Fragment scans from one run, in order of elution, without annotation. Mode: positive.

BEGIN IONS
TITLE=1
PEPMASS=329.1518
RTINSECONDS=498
149.096 100
121.101 37
167.107 26
150.098 22
81.069 15
93.068 12
79.053 11
67.053 11
95.087 10
99.045 10
168.112 9
205.131 9
85.027 9
107.083 9
111.046 7
187.073 7
171.078 7
147.077 6
187.127 6
97.038 6
211.140 6
255.178 6
145.093 6
93.032 6
271.162 6
149.869 5
295.172 5
105.029 5
END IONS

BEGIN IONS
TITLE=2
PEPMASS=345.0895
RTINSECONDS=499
315.050 100
312.065 64
329.061 39
330.071 38
311.054 28
284.064 19
316.054 17
149.095 14
297.035 12
81.068 11
313.063 10
311.161 9
269.047 8
175.073 8
283.165 8
285.072 8
301.177 7
163.064 7
241.167 6
270.046 6
159.118 6
217.103 6
95.089 6
109.062 6
119.081 6
225.158 6
331.072 6
298.047 6
END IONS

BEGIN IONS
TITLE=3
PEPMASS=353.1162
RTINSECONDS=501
207.067 100
175.036 37
299.201 26
273.181 24
317.206 20
145.098 20
208.071 17
105.072 15
171.116 13
201.131 13
269.190 12
173.132 12
133.100 12
243.176 11
159.114 10
177.129 9
161.131 9
259.167 9
300.195 9
229.141 9
197.131 8
253.203 8
167.075 8
137.090 8
202.106 8
189.099 7
271.201 7
91.059 7
END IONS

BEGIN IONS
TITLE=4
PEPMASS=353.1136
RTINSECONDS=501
207.065 100
175.039 31
299.198 25
273.185 24
208.068 16
317.211 16
159.113 15
171.115 14
147.044 13
105.067 10
173.132 10
253.192 10
145.099 9
271.210 9
95.084 9
227.177 8
69.069 8
131.086 8
119.086 8
187.144 7
281.190 7
187.113 7
201.132 7
81.069 7
107.084 7
211.186 7
237.160 7
255.172 7
END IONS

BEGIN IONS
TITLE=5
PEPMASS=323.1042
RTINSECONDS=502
177.054 100
145.029 29
178.058 18
83.050 3
END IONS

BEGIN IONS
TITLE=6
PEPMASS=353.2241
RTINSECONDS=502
207.065 100
273.184 39
175.041 29
299.202 29
317.212 26
171.116 20
208.065 18
159.113 14
281.192 13
271.205 13
287.194 12
157.107 12
183.124 11
197.130 11
255.170 11
119.082 11
105.075 11
131.083 10
119.051 10
109.066 10
147.117 9
253.201 9
169.095 9
95.085 9
81.069 9
173.129 8
227.183 8
199.147 8
END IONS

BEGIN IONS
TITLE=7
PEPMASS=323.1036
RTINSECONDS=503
177.054 100
145.028 25
178.058 13
149.057 3
END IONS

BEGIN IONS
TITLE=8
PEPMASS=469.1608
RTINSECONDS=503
177.056 100
178.059 15
305.103 15
85.027 10
129.054 9
71.050 8
145.031 7
177.129 7
137.057 6
306.117 6
163.039 6
71.018 5
333.163 4
231.071 4
83.057 4
147.069 4
END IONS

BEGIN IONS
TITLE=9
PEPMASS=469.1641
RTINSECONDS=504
177.055 100
85.028 14
305.102 11
178.059 9
71.050 9
231.061 8
145.033 6
145.105 4
163.050 4
137.064 3
406.282 3
END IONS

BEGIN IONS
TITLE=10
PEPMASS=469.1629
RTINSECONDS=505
177.054 100
85.029 15
178.060 14
71.047 13
305.109 12
129.053 10
137.060 8
435.182 6
231.071 5
145.032 5
103.032 5
249.087 4
END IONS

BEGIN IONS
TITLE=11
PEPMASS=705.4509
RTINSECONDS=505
335.223 100
317.212 68
318.212 24
353.229 22
336.229 21
275.202 19
289.213 13
299.193 10
336.286 10
257.189 10
351.210 9
319.194 9
271.211 8
337.210 7
356.246 5
352.197 5
130.068 4
611.069 4
END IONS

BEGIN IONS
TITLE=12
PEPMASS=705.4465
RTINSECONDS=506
335.221 100
317.211 72
336.223 25
275.199 20
318.215 14
353.236 9
257.187 9
299.202 8
271.200 7
289.218 6
354.230 3
276.208 3
END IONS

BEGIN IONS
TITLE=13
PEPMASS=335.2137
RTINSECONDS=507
147.080 100
173.097 81
201.129 73
187.112 65
121.065 60
161.097 56
213.124 54
159.080 43
145.101 42
71.049 41
185.131 38
203.143 38
175.111 35
157.099 32
271.207 31
257.190 29
133.099 27
161.130 26
107.086 24
185.096 22
171.120 22
199.142 20
215.140 20
231.141 20
135.080 19
175.151 19
127.113 18
121.098 18
END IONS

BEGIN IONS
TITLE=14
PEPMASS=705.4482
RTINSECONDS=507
335.221 100
317.211 77
336.225 23
275.201 19
318.213 15
299.199 9
271.206 9
353.231 8
289.219 7
257.190 5
276.206 4
END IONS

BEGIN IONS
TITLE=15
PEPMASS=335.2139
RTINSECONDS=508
147.081 100
173.096 94
201.128 79
161.097 64
121.064 57
187.111 56
175.110 48
185.132 46
159.082 44
213.129 42
203.144 39
127.112 38
271.203 37
145.101 32
159.107 30
81.071 29
71.049 29
107.085 28
119.086 28
257.190 28
215.140 27
109.102 24
131.086 24
171.118 22
105.070 20
95.085 19
185.099 18
97.103 17
END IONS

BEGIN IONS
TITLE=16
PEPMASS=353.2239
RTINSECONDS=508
147.080 100
173.096 89
201.126 87
161.097 59
271.206 53
257.190 53
213.128 52
187.115 51
159.080 51
121.065 43
185.132 34
109.099 34
175.110 33
145.102 29
127.112 29
203.143 29
95.086 26
317.206 26
131.085 25
215.141 24
289.221 24
71.049 24
97.101 22
119.084 21
258.187 20
99.082 20
299.207 19
199.145 19
END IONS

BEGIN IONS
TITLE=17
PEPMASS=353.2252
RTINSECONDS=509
147.080 100
173.097 75
201.125 65
161.095 63
271.207 59
257.191 59
187.111 56
121.064 49
159.080 44
213.129 41
185.133 39
175.111 32
127.111 28
203.140 24
145.102 24
215.143 24
299.199 24
289.216 23
135.081 22
133.101 20
275.201 19
207.062 19
97.100 18
119.086 18
272.206 18
159.115 17
171.117 17
199.147 17
END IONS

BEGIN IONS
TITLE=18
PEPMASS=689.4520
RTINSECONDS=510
335.222 100
317.212 89
301.216 52
273.219 23
319.229 22
336.230 19
337.239 18
255.209 16
275.202 16
353.232 16
318.216 15
337.196 13
283.202 13
271.209 12
289.218 11
321.211 11
319.190 9
302.223 8
339.237 7
300.213 7
127.115 7
274.234 7
354.230 7
257.201 7
301.373 7
284.252 6
339.179 6
273.287 6
END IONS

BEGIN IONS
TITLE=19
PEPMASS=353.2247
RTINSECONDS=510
147.080 100
173.097 78
201.127 73
187.111 63
271.205 60
257.192 53
159.082 48
161.096 48
121.064 41
109.098 36
127.113 35
185.132 33
175.112 31
203.141 29
213.128 27
215.143 26
145.103 24
207.067 23
159.114 21
175.147 20
71.049 19
133.102 18
135.079 18
95.085 17
289.215 17
119.084 17
99.079 17
299.204 16
END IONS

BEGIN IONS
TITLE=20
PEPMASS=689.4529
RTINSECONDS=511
335.220 100
317.215 44
301.217 29
336.228 24
275.200 23
273.219 21
319.228 20
127.111 17
318.205 17
353.232 16
299.208 13
321.204 12
302.221 12
255.222 10
337.235 10
257.197 8
354.234 7
245.151 7
138.137 7
318.254 6
123.113 6
491.304 6
161.094 6
291.226 6
634.358 6
259.247 6
141.183 5
303.188 5
END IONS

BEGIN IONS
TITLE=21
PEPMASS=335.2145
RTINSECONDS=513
147.082 100
173.096 83
121.065 74
187.111 72
161.096 61
159.080 56
201.129 55
185.131 40
109.102 35
175.112 35
145.105 33
213.129 33
187.148 33
107.084 32
159.114 32
95.083 31
147.112 31
203.145 29
143.086 28
199.149 27
133.100 27
131.086 27
257.191 26
135.082 26
271.207 24
93.070 22
119.086 22
273.180 22
END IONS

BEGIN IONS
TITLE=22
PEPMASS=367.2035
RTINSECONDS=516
275.200 100
303.195 52
276.206 26
285.180 20
147.080 19
189.124 16
304.198 15
287.194 12
201.128 11
257.187 11
187.111 11
301.176 10
161.096 10
149.095 9
183.117 9
239.166 8
131.082 8
219.106 8
315.191 8
163.117 8
185.130 7
105.074 7
286.161 7
99.045 7
269.188 6
147.122 6
213.125 6
229.130 6
END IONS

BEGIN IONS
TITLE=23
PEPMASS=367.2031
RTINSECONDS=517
275.200 100
303.195 55
276.204 26
304.199 14
285.188 14
189.129 13
257.188 8
199.146 7
147.079 7
229.120 6
161.097 6
145.101 6
149.096 5
137.097 5
163.113 5
286.185 5
147.115 5
159.118 5
201.128 5
245.152 5
161.131 5
81.069 5
113.060 4
83.047 4
131.083 4
107.085 4
235.170 4
157.096 4
END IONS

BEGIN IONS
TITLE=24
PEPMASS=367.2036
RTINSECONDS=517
275.200 100
303.195 59
276.204 17
304.199 13
285.184 11
189.126 11
257.189 8
137.096 5
163.111 5
245.152 4
119.087 4
113.060 4
189.161 4
321.201 3
267.174 3
149.096 3
145.101 3
235.168 3
191.106 3
105.069 3
147.082 3
END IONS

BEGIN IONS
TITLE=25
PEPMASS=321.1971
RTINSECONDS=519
275.197 100
189.129 93
177.054 55
276.202 24
145.027 22
303.194 21
199.147 16
177.126 15
190.130 15
159.119 14
107.087 14
163.109 14
133.100 13
119.085 13
191.105 12
173.138 12
173.093 12
137.092 12
81.067 11
135.076 9
131.087 9
85.065 9
145.107 9
113.062 9
107.046 9
217.163 9
147.086 8
149.132 8
END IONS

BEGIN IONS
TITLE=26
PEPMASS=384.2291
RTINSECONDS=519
303.195 100
275.201 65
304.200 23
321.204 17
276.204 13
285.187 13
349.202 7
257.192 4
273.186 4
245.149 3
85.066 3
189.125 3
END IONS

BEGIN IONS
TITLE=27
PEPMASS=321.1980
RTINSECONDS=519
275.199 100
189.126 72
177.056 23
276.202 20
159.116 17
133.100 15
191.106 13
137.095 12
185.129 11
161.144 11
199.149 10
173.104 10
171.118 10
303.196 10
121.064 9
105.066 8
218.162 8
201.131 8
217.160 8
161.093 8
145.096 8
190.133 8
145.033 7
197.133 7
107.086 7
119.084 7
143.081 7
121.099 7
END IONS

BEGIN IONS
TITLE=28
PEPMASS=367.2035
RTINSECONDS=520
275.200 100
303.196 58
276.204 19
285.185 14
304.199 11
189.128 10
257.190 7
163.112 4
137.097 4
235.167 3
113.060 3
END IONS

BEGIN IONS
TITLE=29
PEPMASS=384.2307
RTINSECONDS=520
303.195 100
275.200 59
304.197 21
276.204 13
321.209 11
285.186 10
349.200 7
257.189 5
305.199 3
END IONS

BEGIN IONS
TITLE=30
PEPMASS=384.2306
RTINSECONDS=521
303.194 100
275.199 58
304.200 19
321.205 17
276.205 13
285.186 9
349.197 8
305.197 4
113.063 4
257.187 3
163.111 3
322.210 3
END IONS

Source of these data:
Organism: Eremophila simulans
Mass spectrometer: micrOTOF-Q II
Preparation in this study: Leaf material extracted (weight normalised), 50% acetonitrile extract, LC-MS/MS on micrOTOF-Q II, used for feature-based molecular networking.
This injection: material: leaf extract; phylogenetic clade: h12; setting: eremean
Project: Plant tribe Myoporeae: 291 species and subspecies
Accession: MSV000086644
